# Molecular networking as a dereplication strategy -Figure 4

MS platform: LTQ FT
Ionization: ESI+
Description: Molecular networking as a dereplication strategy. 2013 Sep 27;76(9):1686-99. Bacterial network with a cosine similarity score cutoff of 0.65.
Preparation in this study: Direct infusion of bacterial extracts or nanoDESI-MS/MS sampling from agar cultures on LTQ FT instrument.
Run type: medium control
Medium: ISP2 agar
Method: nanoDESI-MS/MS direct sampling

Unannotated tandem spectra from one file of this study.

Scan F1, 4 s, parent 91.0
61.9 (999)
61.4 (668)
60.7 (286)
72.0 (119)
62.7 (105)

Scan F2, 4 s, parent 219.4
201.0 (999)
172.9 (207)
200.0 (154)
202.0 (144)
86.0 (127)
129.0 (103)
89.8 (83)
132.0 (73)
175.0 (67)
72.0 (46)
147.9 (45)
120.0 (45)
174.1 (42)
118.0 (28)
74.0 (23)
176.0 (21)

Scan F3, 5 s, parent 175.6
157.0 (999)
157.9 (672)
59.9 (357)
115.9 (298)
129.9 (239)
158.9 (147)
72.0 (49)
128.9 (35)
111.9 (30)
131.9 (22)
114.0 (22)
116.9 (20)
130.9 (20)

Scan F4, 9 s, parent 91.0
61.8 (999)
61.2 (345)
71.9 (106)
63.0 (54)

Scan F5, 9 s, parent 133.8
87.0 (999)
86.0 (197)
115.9 (137)
114.9 (66)
87.9 (56)

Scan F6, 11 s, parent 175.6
157.0 (999)
158.0 (698)
59.9 (347)
115.9 (328)
130.0 (254)
158.9 (136)
71.9 (54)
129.0 (37)
114.0 (21)

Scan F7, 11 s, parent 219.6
201.0 (999)
173.0 (280)
201.9 (181)
85.8 (157)
132.0 (90)
89.9 (81)
148.0 (69)
129.9 (39)
174.0 (34)
71.9 (32)
74.0 (30)
203.0 (26)
117.9 (21)

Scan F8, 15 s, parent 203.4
184.9 (999)
85.9 (974)
186.0 (648)
132.0 (609)
129.0 (520)
157.0 (458)
157.9 (233)
186.9 (210)
142.9 (205)
174.9 (183)
116.0 (93)
130.0 (81)
70.0 (73)
133.0 (70)
176.1 (49)
113.0 (49)
120.0 (48)
115.0 (46)
87.1 (42)
144.0 (40)
131.4 (34)
161.1 (34)

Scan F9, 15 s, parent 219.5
201.0 (999)
202.0 (243)
173.0 (238)
86.0 (188)
129.0 (118)
89.9 (113)
132.1 (78)
72.0 (60)
174.0 (54)
175.1 (53)
148.0 (51)
200.0 (51)
130.0 (38)
74.0 (37)
203.1 (32)
118.0 (31)
183.9 (23)

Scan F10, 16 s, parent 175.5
157.0 (999)
158.0 (739)
59.9 (366)
115.9 (350)
129.9 (251)
159.0 (137)
72.0 (44)
129.0 (35)
111.9 (32)
113.9 (24)

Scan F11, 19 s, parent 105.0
60.0 (999)
86.9 (473)
85.9 (180)
57.9 (153)
55.9 (92)
87.9 (48)
61.1 (39)

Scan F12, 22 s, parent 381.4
363.0 (999)
362.1 (662)
364.1 (387)
372.6 (324)
248.9 (206)
371.1 (190)
345.2 (159)
156.0 (137)
234.0 (137)
250.9 (137)
213.1 (130)
290.0 (126)
324.6 (126)
290.8 (114)
215.0 (113)
265.0 (106)
333.8 (101)
334.8 (100)
269.2 (99)
373.2 (98)
201.0 (98)
261.0 (98)

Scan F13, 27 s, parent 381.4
363.0 (999)
362.1 (872)
364.2 (435)
371.9 (418)
333.8 (224)
345.2 (197)
248.9 (191)
322.5 (163)
251.1 (162)
335.9 (145)
370.9 (140)
165.9 (124)
269.2 (112)
216.0 (111)
372.7 (109)
129.2 (104)
169.9 (102)
215.0 (100)
250.1 (99)
243.8 (95)
261.2 (94)
263.0 (93)

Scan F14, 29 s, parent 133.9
87.0 (999)
85.9 (169)
115.9 (134)
87.9 (51)
114.9 (50)

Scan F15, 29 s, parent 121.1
101.9 (999)
73.9 (959)
102.9 (112)
92.9 (77)
72.0 (60)
74.9 (47)

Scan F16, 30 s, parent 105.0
60.0 (999)
86.9 (798)
85.9 (254)
57.9 (181)
56.0 (105)
88.0 (57)
61.1 (55)

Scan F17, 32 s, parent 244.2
226.0 (999)
227.0 (494)
225.0 (466)
86.0 (264)
129.0 (185)
111.9 (128)
199.1 (115)
197.1 (110)
228.0 (103)
234.4 (96)
235.6 (94)
147.0 (82)
185.0 (73)
215.1 (67)
198.0 (58)
132.0 (57)
169.0 (53)
84.1 (39)
213.1 (38)
209.0 (37)
129.9 (37)
200.1 (30)

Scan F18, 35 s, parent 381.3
362.0 (999)
363.0 (927)
364.0 (563)
345.2 (273)
248.9 (247)
249.9 (240)
372.5 (228)
371.7 (212)
290.1 (164)
373.1 (145)
279.8 (142)
264.3 (142)
333.7 (140)
156.1 (138)
344.0 (134)
238.0 (130)
371.0 (117)
266.0 (115)
338.3 (113)
373.8 (111)
234.1 (110)
282.9 (109)

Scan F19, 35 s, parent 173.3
116.0 (999)
154.9 (763)
126.8 (719)
69.9 (395)
125.9 (196)
127.9 (179)
156.0 (163)
129.0 (159)
87.0 (150)
129.9 (139)
154.1 (126)
72.1 (120)
145.1 (119)
131.0 (111)
86.0 (105)
146.0 (103)
84.0 (97)
101.0 (89)
105.0 (67)
114.1 (60)
98.1 (41)
165.0 (39)

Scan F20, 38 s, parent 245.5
86.0 (999)
229.0 (771)
228.0 (751)
129.0 (562)
227.0 (559)
199.0 (172)
132.0 (109)
147.0 (104)
156.9 (97)
200.1 (76)
132.9 (65)
84.0 (54)
175.0 (52)
211.0 (47)
226.1 (46)
86.9 (45)
183.1 (43)
187.0 (39)
216.8 (37)
186.0 (32)
236.4 (28)
235.6 (27)

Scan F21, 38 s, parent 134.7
115.9 (999)
86.0 (421)
87.9 (415)
87.0 (123)
116.9 (64)
89.0 (29)

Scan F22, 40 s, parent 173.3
115.9 (999)
126.9 (739)
154.9 (731)
69.9 (466)
128.0 (287)
86.9 (226)
129.0 (214)
145.0 (161)
130.0 (159)
72.1 (121)
154.1 (114)
104.9 (102)
86.0 (102)
101.0 (96)
155.9 (95)
113.0 (76)
131.1 (75)
146.0 (74)
125.9 (71)
113.9 (64)
146.9 (51)
132.0 (42)

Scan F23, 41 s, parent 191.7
172.9 (999)
173.9 (411)
74.0 (142)
144.9 (106)
147.0 (73)
146.0 (51)
163.0 (46)
149.9 (43)
134.0 (43)
175.0 (38)
164.1 (33)
182.2 (32)
122.8 (30)
76.0 (26)
149.0 (25)
148.0 (25)
107.0 (23)
85.9 (23)
160.9 (20)

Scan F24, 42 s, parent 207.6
189.0 (999)
190.0 (746)
137.0 (171)
191.1 (101)
161.9 (64)
179.1 (51)
150.9 (50)
161.1 (46)
198.9 (38)
178.3 (36)
122.9 (36)
163.0 (35)
148.9 (33)
159.0 (31)
166.1 (31)
198.1 (29)
121.1 (29)
146.9 (26)
120.0 (26)
135.9 (25)
164.0 (24)
139.0 (24)

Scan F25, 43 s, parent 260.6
129.0 (999)
243.0 (581)
242.1 (416)
147.9 (249)
146.9 (151)
244.1 (100)
83.9 (86)
130.0 (78)
86.0 (48)
197.0 (31)
132.0 (29)
225.0 (21)

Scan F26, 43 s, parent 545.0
365.0 (999)
527.1 (512)
526.2 (349)
528.1 (262)
535.4 (164)
412.1 (142)
399.1 (136)
416.1 (132)
525.2 (124)
415.2 (117)
430.1 (105)
414.0 (105)
413.0 (99)
398.1 (96)
534.6 (85)
501.1 (83)
509.2 (78)
417.0 (75)
397.2 (74)
411.1 (71)
428.1 (67)
429.2 (65)

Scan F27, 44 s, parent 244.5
226.0 (999)
227.0 (795)
86.0 (787)
129.0 (263)
111.9 (180)
199.0 (153)
235.4 (128)
228.0 (119)
132.0 (113)
146.9 (101)
198.0 (91)
185.0 (88)
234.5 (80)
225.0 (63)
216.0 (51)
209.0 (49)
217.0 (46)
118.0 (44)
84.0 (41)
197.0 (38)
168.9 (38)
116.0 (37)

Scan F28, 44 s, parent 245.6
85.9 (999)
229.0 (812)
228.0 (739)
129.0 (499)
227.0 (405)
199.0 (140)
132.0 (130)
147.0 (92)
157.0 (75)
132.9 (66)
175.1 (62)
200.0 (61)
187.0 (55)
183.0 (51)
87.0 (42)
83.9 (41)
236.3 (39)
211.0 (34)
185.1 (25)
148.0 (21)
186.0 (20)

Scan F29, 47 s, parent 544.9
527.2 (999)
365.0 (950)
526.2 (923)
525.2 (440)
528.2 (367)
535.5 (309)
414.1 (204)
412.1 (202)
415.1 (193)
416.1 (172)
534.1 (160)
398.1 (157)
431.2 (151)
428.2 (147)
534.8 (133)
536.5 (132)
455.3 (130)
508.1 (127)
417.2 (116)
399.2 (112)
501.3 (111)
397.1 (109)

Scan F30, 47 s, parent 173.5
115.9 (999)
127.0 (556)
154.9 (469)
128.0 (267)
69.9 (262)
87.0 (253)
129.1 (208)
145.9 (188)
131.0 (177)
155.9 (175)
130.0 (164)
144.9 (160)
165.0 (116)
105.1 (106)
101.0 (100)
84.0 (78)
85.9 (70)
60.1 (45)
72.0 (41)
144.1 (38)
113.1 (38)
117.0 (31)
